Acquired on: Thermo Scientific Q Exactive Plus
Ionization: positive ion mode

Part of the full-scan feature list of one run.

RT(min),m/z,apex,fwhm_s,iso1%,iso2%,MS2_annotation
12.30,404.2064,7.3e6,3,23,-,C22H30NO6+
12.30,387.1798,6.9e6,3,25,-,
12.32,357.2784,2.8e7,3,27,3,
12.40,593.3325,1.5e7,3,36,8,
12.46,298.2739,3.7e7,3,20,2,
12.46,280.2633,5.0e6,5,18,-,
12.48,415.2111,1.1e7,3,26,4,
12.48,432.2377,6.7e6,3,26,-,
12.51,114.0912,5.7e6,24,-,-,
12.52,318.3001,2.2e7,3,19,-,
12.52,288.2896,9.3e6,4,17,2,
12.55,302.3053,9.6e6,3,20,-,
12.61,391.2837,2.2e7,3,27,19,
12.61,373.2733,6.8e6,3,27,-,
12.65,114.0912,6.1e6,62,-,-,
12.65,286.2738,5.7e6,6,18,-,C17H36NO2+
12.65,376.3055,5.6e6,3,23,-,
12.65,110.0199,5.0e6,29,-,-,
12.69,300.2894,5.1e7,3,20,-,
12.69,282.2788,9.1e6,3,20,-,
12.71,316.3206,2.2e7,3,21,2,
12.71,616.4619,6.0e6,6,32,7,
12.71,714.4922,5.3e6,4,47,-,
12.72,415.2106,2.1e8,4,25,4,
12.72,432.2371,1.4e8,4,27,4,
12.72,846.4400,3.7e7,3,53,18,
12.72,119.0854,1.5e7,3,7,-,
12.72,851.3953,1.3e7,4,51,18,
12.72,531.2727,1.2e7,2,-,-,
12.72,281.1379,7.0e6,4,19,-,C15H21O5+
12.72,528.3730,6.7e6,5,27,6,
12.72,135.0799,5.1e6,3,9,-,
12.73,437.1924,1.2e7,5,27,4,
12.81,302.3049,2.6e7,3,19,41,
12.81,110.0199,5.1e6,12,-,-,
12.93,300.2894,2.4e7,4,20,2,
12.98,330.3362,5.9e6,4,21,-,C20H44NO2+
13.00,357.2782,7.1e7,3,26,4,
13.00,785.5905,9.6e6,2,54,16,C48H81O8+
13.00,375.2887,8.2e6,3,27,-,
13.00,674.5036,5.0e6,6,38,8,
13.02,586.4150,5.4e6,6,32,7,
13.10,373.2733,4.9e6,4,26,-,
13.16,110.0199,6.3e6,21,-,-,
13.18,200.2006,1.2e7,3,13,-,
13.19,297.2323,5.2e6,3,21,-,N-(1-Methylheptyl)-N'-phenyl-1;4-benzenediamine; C20H28N2 [M+H]+
13.35,638.1856,5.5e6,3,34,8,
13.46,594.1596,8.2e6,3,34,7,
13.50,704.5136,8.2e6,3,38,-,
13.50,98.5119,5.5e6,77,-,-,
13.51,660.4874,1.8e7,3,35,8,
13.51,258.2424,1.1e7,7,16,-,C15H32NO2+
13.51,110.0199,8.3e6,17,-,-,
13.51,410.3103,7.1e6,4,20,-,
13.51,366.2843,6.9e6,3,20,-,
13.51,454.3365,5.1e6,4,21,-,C22H48NO8+
13.53,616.4616,2.9e7,3,33,7,
13.55,572.4357,6.7e7,3,30,6,
13.56,528.4093,1.3e8,3,29,6,
13.56,511.3829,5.5e6,4,30,-,
13.56,533.3646,5.0e6,4,36,-,
13.57,484.3830,2.1e8,3,26,5,
13.57,467.3567,1.1e7,4,24,-,C24H51O8+
13.59,440.3570,3.1e8,3,24,4,
13.59,423.3305,2.3e7,3,23,3,
13.59,445.3123,2.2e7,3,21,5,
13.59,489.3384,1.0e7,3,26,-,
13.59,702.4981,5.8e6,6,39,-,
13.59,456.3337,5.4e6,4,45,-,
13.60,396.3310,2.9e8,3,22,3,
13.60,352.3050,1.5e8,3,20,2,
13.60,335.2784,5.4e7,3,18,2,
13.60,401.2864,4.2e7,3,19,3,
13.60,379.3045,3.9e7,3,21,2,
13.60,308.2789,3.4e7,4,17,2,
13.60,291.2523,1.9e7,3,16,-,
13.60,357.2604,1.7e7,3,19,-,
13.60,313.2342,9.4e6,3,19,-,
13.61,434.3211,9.3e6,3,43,-,
13.64,806.5818,4.9e6,3,48,14,
13.65,356.2791,1.6e7,3,21,-,C20H38NO4+
13.65,400.3052,1.2e7,3,22,-,
13.65,444.3313,4.8e6,3,27,-,
13.65,361.2345,4.7e6,3,22,-,
13.67,762.5559,8.9e6,3,42,11,
13.69,718.5295,1.8e7,3,39,11,
13.72,674.5035,3.8e7,3,36,9,
13.74,630.4774,8.3e7,3,35,8,
13.74,110.0198,8.9e6,13,-,-,
13.77,586.4513,1.6e8,3,32,7,
13.77,591.4066,6.1e6,3,37,-,
13.77,569.4249,5.5e6,3,28,-,
13.80,542.4249,2.6e8,3,31,6,
13.80,547.3802,1.2e7,3,31,6,
13.80,525.3985,1.1e7,3,29,-,C27H57O9+
13.81,434.3212,5.2e6,3,44,-,
13.82,498.3989,3.5e8,3,29,5,
13.82,481.3725,1.8e7,3,25,-,C25H53O8+
13.82,503.3541,1.8e7,3,28,4,
13.84,628.4616,4.6e6,3,30,-,
13.85,454.3728,5.3e8,3,26,4,
13.85,459.3281,3.6e7,4,24,4,
13.85,437.3464,2.8e7,3,25,-,
13.85,762.5552,7.7e6,4,34,-,
13.85,380.2998,5.3e6,4,18,-,
13.85,468.3519,4.6e6,5,24,-,C23H50NO8+
13.86,584.4354,7.6e6,3,35,-,C29H62NO10+
13.86,424.3259,5.1e6,4,22,-,
13.88,410.3466,4.0e8,3,23,3,
13.88,415.3019,5.7e7,3,25,4,
13.88,393.3201,4.1e7,3,22,3,
13.88,718.5292,1.6e7,3,38,11,C35H76NO13+
13.90,366.3208,1.2e8,3,22,3,
13.90,349.2942,3.5e7,3,19,-,
13.90,674.5032,2.5e7,4,38,11,
13.90,371.2761,1.6e7,3,21,-,
13.90,540.4091,1.4e7,4,29,-,
13.91,630.4773,5.8e7,3,34,8,
13.93,322.2948,2.4e7,3,19,11,C17H40NO4+
13.93,496.3834,2.1e7,3,27,-,
13.93,305.2683,1.4e7,3,17,-,C17H37O4+
13.93,327.2502,5.0e6,3,-,-,
13.94,283.2628,9.0e7,3,19,-,
13.94,586.4514,7.2e7,4,33,7,
13.94,265.2524,1.3e7,3,19,-,
13.94,591.4068,5.7e6,3,38,-,
13.95,542.4250,1.3e8,3,29,6,
13.95,547.3804,8.1e6,3,32,-,
13.97,498.3989,2.7e8,3,28,6,
13.97,452.3574,2.9e7,4,24,-,
13.97,503.3541,1.6e7,3,26,-,
13.97,463.3418,1.0e7,3,55,-,
13.97,481.3726,9.7e6,3,-,-,C25H53O8+
13.98,454.3730,2.4e8,4,26,4,C23H52NO7+
13.98,459.3283,2.8e7,4,23,4,
13.98,437.3465,1.4e7,4,24,-,
13.99,366.3209,8.1e7,4,21,3,
13.99,349.2943,2.7e7,4,23,2,
13.99,408.3314,2.4e7,3,24,-,
13.99,393.3203,2.3e7,4,22,-,
13.99,688.5191,7.7e6,6,33,-,
14.01,410.3468,2.4e8,4,24,3,C21H48NO6+
14.01,415.3022,3.8e7,3,22,2,
14.01,322.2947,1.9e7,3,17,85,
14.01,371.2762,1.3e7,4,21,-,
14.01,305.2682,1.3e7,3,16,-,
14.01,441.3289,1.1e7,3,57,-,
14.01,327.2501,7.8e6,3,20,-,
14.02,512.3782,5.6e6,3,27,-,
14.03,364.3051,1.2e7,3,18,-,C19H42NO5+
14.03,644.4930,1.1e7,6,35,8,
14.03,820.5971,8.2e6,4,44,12,
14.03,419.3158,5.3e6,5,48,-,
14.05,468.3522,9.3e6,3,27,-,
14.06,776.5712,1.4e7,3,43,12,
14.07,299.2578,4.4e7,3,19,-,
14.07,600.4669,2.1e7,5,32,7,
14.07,321.2397,1.2e7,3,21,-,
14.07,281.2472,8.4e6,3,18,-,C18H33O2+
14.08,732.5453,2.7e7,3,39,10,
14.08,424.3262,9.5e6,3,24,-,
14.11,688.5193,5.7e7,3,39,10,
14.15,644.4931,9.0e7,4,35,8,
14.15,649.4484,5.1e6,4,35,-,
14.16,98.5118,1.2e7,19,-,-,
14.16,500.3208,4.6e6,3,30,20,
14.18,600.4668,1.9e8,3,33,7,
14.18,605.4222,9.9e6,3,32,-,
14.20,556.4408,3.0e8,3,31,6,
14.20,561.3961,1.6e7,3,32,7,
14.20,539.4141,7.3e6,3,27,-,
14.22,642.4771,6.3e6,4,36,-,
14.22,462.3522,5.0e6,9,51,-,
14.24,512.4145,3.7e8,4,29,6,
14.24,517.3698,2.0e7,3,29,6,
14.24,495.3881,1.1e7,3,26,6,
14.25,598.4511,1.2e7,3,33,-,
14.25,732.5451,6.9e6,3,38,-,
14.27,468.3884,4.5e8,3,28,5,
14.27,473.3436,4.8e7,3,28,5,
14.27,451.3620,1.7e7,3,26,-,
14.27,688.5188,1.3e7,4,43,10,
14.27,496.4194,4.7e6,3,26,-,
14.28,554.4250,2.0e7,3,29,-,
14.28,441.3717,4.8e6,4,34,-,C30H49O2+
14.29,424.3623,2.9e8,4,24,4,
14.29,429.3177,3.8e7,4,23,3,
14.29,644.4927,2.2e7,3,38,10,C32H70NO11+
14.29,407.3359,1.7e7,4,24,4,
14.32,380.3364,6.7e7,3,22,3,
14.32,600.4667,3.7e7,3,35,7,
14.32,510.3989,2.8e7,3,29,-,
14.32,363.3098,1.7e7,3,21,3,
14.32,98.5119,1.3e7,21,-,-,
14.32,385.2917,1.1e7,3,20,4,
14.32,182.9849,5.7e6,38,6,-,
14.32,154.9900,5.3e6,39,-,-,
14.33,556.4409,6.1e7,4,31,7,C28H62NO9+
14.33,110.0198,2.3e7,17,-,-,
14.36,512.4148,9.5e7,4,30,5,
